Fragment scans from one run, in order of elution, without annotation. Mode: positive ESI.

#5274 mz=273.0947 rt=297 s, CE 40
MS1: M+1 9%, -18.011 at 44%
+ 0-8%: m/z 56.9657	70.0657	84.9602	116.0710	126.0916	130.0860	202.9131	210.9685	258.9035
+++ 33-100%: m/z 273.0941

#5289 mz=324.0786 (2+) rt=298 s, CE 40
++ 8-33%: m/z 55.0551	98.9757	109.0286	110.9755	123.0553	127.0391	158.9974	163.0385	170.9972	178.0586	219.0187	223.0562	252.0577	293.5798	300.9632
+++ 33-100%: m/z 214.7999	293.0785	324.0758

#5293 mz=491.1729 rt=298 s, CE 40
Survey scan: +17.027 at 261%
+ 0-8%: m/z 169.9124	213.7659	213.8026	213.8799	255.1426	320.0245	329.1214	346.2356
++ 8-33%: m/z 213.8384	300.9588
+++ 33-100%: m/z 491.1745

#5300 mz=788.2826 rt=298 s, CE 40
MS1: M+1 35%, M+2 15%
+++ 33-100%: m/z 97.0287	127.0389	145.0496	163.0615	233.0410	265.8191	282.9000	300.9825	307.1007	343.0334

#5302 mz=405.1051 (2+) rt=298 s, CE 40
++ 8-33%: m/z 69.0340	85.0289	97.0287	98.9761	109.0286	127.0392	158.9972	182.0353	219.0188	236.0454	279.0387	288.1143	300.9605	324.0798	333.0849	374.6059
+++ 33-100%: m/z 215.9858	374.1045

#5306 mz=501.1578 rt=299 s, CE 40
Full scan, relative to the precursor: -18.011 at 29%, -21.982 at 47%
+ 0-8%: m/z 58.0523	70.0656	145.0281	152.0830	196.9944	229.9583	313.8958
++ 8-33%: m/z 300.9518
+++ 33-100%: m/z 177.0548	501.1598

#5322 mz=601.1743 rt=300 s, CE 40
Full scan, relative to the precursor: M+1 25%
+ 0-8%: m/z 84.0449	129.1438	242.0905	300.9448	300.9782	399.4220	436.0098	457.1293	539.1749	541.1484	579.9443
+++ 33-100%: m/z 601.1736

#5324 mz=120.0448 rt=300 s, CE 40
++ 8-33%: m/z 87.9145	102.9260	115.0457
+++ 33-100%: m/z 103.0545

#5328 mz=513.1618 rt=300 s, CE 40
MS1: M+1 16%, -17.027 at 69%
+ 0-8%: m/z 57.0155	57.0192	120.0802	174.8562	191.0713	207.0666	300.9466	300.9773	347.0980	351.1077	365.1046
+++ 33-100%: m/z 513.1614

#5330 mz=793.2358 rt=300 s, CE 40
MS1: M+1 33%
+ 0-8%: m/z 94.8754	156.0822	185.0415	237.7923	300.9503	300.9798	363.0881	445.1302	463.1413	464.0657	475.1373	631.1827
++ 8-33%: m/z 347.0942	365.1039
+++ 33-100%: m/z 793.2359

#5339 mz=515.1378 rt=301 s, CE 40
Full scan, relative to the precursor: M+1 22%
+ 0-8%: m/z 70.0656	84.0812	85.0289	124.0392	127.1229	185.0432	203.0532	215.8464	215.8724	259.0799	268.0808	300.9500	300.9868	353.1200
+++ 33-100%: m/z 347.0949	515.1340

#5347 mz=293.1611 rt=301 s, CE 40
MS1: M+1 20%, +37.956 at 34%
+ 0-8%: m/z 60.0564
++ 8-33%: m/z 70.0658	72.0816	84.0813	84.9604	114.1026	119.0495	127.1230	130.0979	131.1294	136.0621	163.0390	174.9012	248.9013	266.9111	279.9191
+++ 33-100%: m/z 147.0440	293.1584

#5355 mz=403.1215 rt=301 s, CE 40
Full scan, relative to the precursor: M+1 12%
+ 0-8%: m/z 70.0660	84.0451	84.0816	112.0371	124.0392	152.0708	153.0524	171.0634	202.0919	224.0901
++ 8-33%: m/z 215.9734	259.0788	300.9571	333.1167	341.1215	343.1008
+++ 33-100%: m/z 242.1003	287.1101

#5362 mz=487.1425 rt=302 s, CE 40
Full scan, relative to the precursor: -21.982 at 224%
+++ 33-100%: m/z 69.0343	70.0656	85.0289	86.0606	87.0444	128.0810	146.0927	163.0397	185.0430	250.0815	290.1354	300.9513	347.0938

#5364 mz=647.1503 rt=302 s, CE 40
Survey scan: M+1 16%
++ 8-33%: m/z 124.9911	143.0014	177.0061	185.0131	193.0499	201.0076	237.0287	345.0485	363.0611	405.0692	569.3311
+++ 33-100%: m/z 98.9758	158.9968	219.0179	300.9541	503.1076	545.1166	647.1522

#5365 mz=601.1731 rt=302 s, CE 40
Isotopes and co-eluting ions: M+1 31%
+ 0-8%: m/z 111.1240	151.1164	539.1734
++ 8-33%: m/z 300.9701
+++ 33-100%: m/z 601.1725

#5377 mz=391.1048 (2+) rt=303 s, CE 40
++ 8-33%: m/z 55.0186	74.0066	76.0399	98.9758	112.0397	149.0236	158.9969	177.0331	201.0216	215.0903	216.0537	241.9950	275.0692	326.5828	345.0210	506.0901
+++ 33-100%: m/z 84.0450	130.0501

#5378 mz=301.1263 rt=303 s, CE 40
+ 0-8%: m/z 56.9655	70.0657	86.0354	95.0496	132.0445	139.0390	147.0444	151.0615	153.0184	170.0613	181.0501	187.0875	188.1184	204.0631	258.0518	273.0270	286.0469
+++ 33-100%: m/z 301.1305

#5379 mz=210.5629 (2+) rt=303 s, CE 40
++ 8-33%: m/z 98.9753	137.0591	147.0084	149.0593	161.0468	164.1065	181.0861	192.0292	219.0179	237.0272	300.9649	303.0737	321.0852
+++ 33-100%: m/z 90.0555	121.0287	165.0186	167.0703	210.5628

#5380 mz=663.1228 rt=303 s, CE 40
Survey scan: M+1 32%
++ 8-33%: m/z 132.9597	244.7309	248.1331	312.1262	379.0321	421.0462	519.0793
+++ 33-100%: m/z 158.9746	214.9048	214.9313	234.9906	277.0010	300.9739

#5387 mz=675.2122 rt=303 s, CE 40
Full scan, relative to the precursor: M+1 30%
+ 0-8%: m/z 75.0205	130.8556	405.2093	513.1570
++ 8-33%: m/z 300.9674
+++ 33-100%: m/z 675.2094

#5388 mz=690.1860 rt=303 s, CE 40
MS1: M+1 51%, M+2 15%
+ 0-8%: m/z 51.9409	185.0431	201.0379	407.1122	421.1299	435.3741	458.4792	527.1597
++ 8-33%: m/z 178.1346	300.9738	347.0937	363.0885	365.1068	509.1476
+++ 33-100%: m/z 690.1868

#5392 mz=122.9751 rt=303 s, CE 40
+++ 33-100%: m/z 72.9378	90.9485	95.0492	107.5523	110.6785

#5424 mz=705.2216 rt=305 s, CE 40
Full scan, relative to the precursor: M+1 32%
+ 0-8%: m/z 85.0973	173.2166	194.9160	210.9417	222.0889	254.8526	300.9538	316.7071	342.0211	358.2995	543.1690
++ 8-33%: m/z 214.9510
+++ 33-100%: m/z 705.2214

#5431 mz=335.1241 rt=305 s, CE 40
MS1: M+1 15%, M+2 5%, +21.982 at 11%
++ 8-33%: m/z 112.0872	136.0754	215.0574	226.0865	229.0980	234.9905	240.0905	243.1127	244.0961	257.0921	271.1081	272.0896	299.1019	300.0844
+++ 33-100%: m/z 70.0658	289.1186	317.1135	335.1223

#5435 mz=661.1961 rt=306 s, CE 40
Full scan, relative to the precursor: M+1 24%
+ 0-8%: m/z 580.3331
++ 8-33%: m/z 175.0395	192.0392	207.0658	300.9717
+++ 33-100%: m/z 661.1906

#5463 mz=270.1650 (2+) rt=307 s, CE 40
+ 0-8%: m/z 150.0677	165.0913	275.1767	393.2869
++ 8-33%: m/z 84.0814	119.0494	129.1388	148.0486	155.1180	163.0755	192.0743	204.1024	211.1445	214.7150
+++ 33-100%: m/z 112.1124	147.0441	191.0705	349.2599

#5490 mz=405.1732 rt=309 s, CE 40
++ 8-33%: m/z 217.2102	261.0942	293.1584	343.1364	345.1147
+++ 33-100%: m/z 375.2003

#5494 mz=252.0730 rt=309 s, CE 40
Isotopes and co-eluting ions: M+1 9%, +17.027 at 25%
+ 0-8%: m/z 119.0350	121.0510	135.0661	147.0433	148.0470	160.0619	192.0028
++ 8-33%: m/z 148.0612	188.0569	192.0517	206.0674	234.0620
+++ 33-100%: m/z 136.0619	162.0775	252.0717

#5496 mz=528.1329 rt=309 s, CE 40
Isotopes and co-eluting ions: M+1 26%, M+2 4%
+ 0-8%: m/z 95.0109	113.0211	141.0515	157.0467	169.0472	185.0421	186.0164	201.0371	203.0527	204.0617	245.0611	259.0788	287.0723	331.0997	393.1015
++ 8-33%: m/z 347.0949	365.1058
+++ 33-100%: m/z 528.1292

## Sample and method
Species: Triticum aestivum
Instrument: Thermo Q Exactive HF-X Orbitrap
This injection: method: positive polarity, C18; strain: Zhengmai 7698; extract: 80% methanol; material: grain; sample source: wheat grains; chromatography: Reversed phase; Thermo Hypersil GOLD C18 (100 x 2.1mm, 1.9um)
Title: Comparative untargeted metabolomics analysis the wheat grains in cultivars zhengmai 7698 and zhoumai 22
